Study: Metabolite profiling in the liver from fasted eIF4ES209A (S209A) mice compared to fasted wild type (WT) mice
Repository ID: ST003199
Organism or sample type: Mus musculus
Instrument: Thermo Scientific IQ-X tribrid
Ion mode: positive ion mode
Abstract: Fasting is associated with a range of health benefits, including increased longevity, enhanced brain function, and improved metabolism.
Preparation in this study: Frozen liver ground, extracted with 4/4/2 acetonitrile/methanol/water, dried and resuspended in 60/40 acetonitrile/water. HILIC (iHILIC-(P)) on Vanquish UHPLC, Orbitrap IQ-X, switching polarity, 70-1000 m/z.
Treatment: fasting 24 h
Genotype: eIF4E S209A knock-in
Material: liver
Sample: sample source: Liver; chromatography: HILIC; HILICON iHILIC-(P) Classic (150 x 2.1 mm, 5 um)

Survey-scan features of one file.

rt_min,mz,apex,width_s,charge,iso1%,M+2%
16.64,75.055,5.2e4,71,-,-,-
16.64,196.119,4.9e4,11,-,-,-
16.64,99.079,4.6e4,6,-,-,-
16.64,100.063,4.2e4,6,-,-,-
16.64,87.055,4.2e4,74,-,-,-
16.64,89.071,4.1e4,237,-,-,-
16.64,137.082,4.0e4,8,-,-,-
16.64,159.113,4.0e4,218,-,-,-
16.64,106.086,3.6e4,189,-,-,-
16.64,136.022,3.6e4,243,-,-,-
16.64,179.093,3.5e4,90,-,-,-
16.64,130.098,3.5e4,6,-,-,-
16.64,195.088,3.1e4,227,-,-,-
16.64,122.071,3.1e4,8,-,-,-
16.64,163.098,2.8e4,11,-,-,-
16.64,96.056,2.7e4,44,-,-,-
16.64,155.082,2.6e4,203,-,-,-
16.64,135.076,2.6e4,44,-,-,-
16.64,116.082,2.6e4,46,-,-,-
16.64,130.123,2.5e4,90,-,-,-
16.64,167.082,2.5e4,229,-,-,-
16.64,140.002,2.4e4,159,-,-,-
16.64,153.066,2.4e4,243,-,-,-
16.64,115.050,2.4e4,235,-,-,-
16.66,236.073,4.1e4,159,-,-,-
16.66,137.071,2.4e4,243,-,-,-
16.69,107.070,2.7e4,245,-,-,-
16.87,212.105,6.6e4,36,-,-,-
16.90,98.060,3.3e4,243,-,-,-
16.90,129.102,2.7e4,243,-,-,-
17.03,97.040,7.0e4,243,-,-,-
17.03,215.094,2.8e4,56,-,-,-
17.11,118.086,1.4e5,62,-,-,-
17.11,162.113,4.5e4,205,-,-,-
17.14,235.081,5.7e4,221,-,-,-
17.16,120.056,4.3e4,243,-,-,-
17.22,123.040,1.9e5,52,-,-,-
17.43,212.086,4.3e4,41,-,-,-
17.48,103.087,1.4e5,65,-,-,-
17.48,133.079,2.8e4,35,-,-,-
17.51,104.107,2.2e5,95,-,-,-
17.51,445.166,8.2e4,116,-,-,-
17.56,98.074,3.3e4,14,-,-,-
17.77,196.081,2.5e4,172,-,-,-
17.85,212.107,5.8e4,73,-,-,-
17.85,423.184,5.0e4,73,-,-,-
17.93,101.071,1.4e5,8,-,-,-
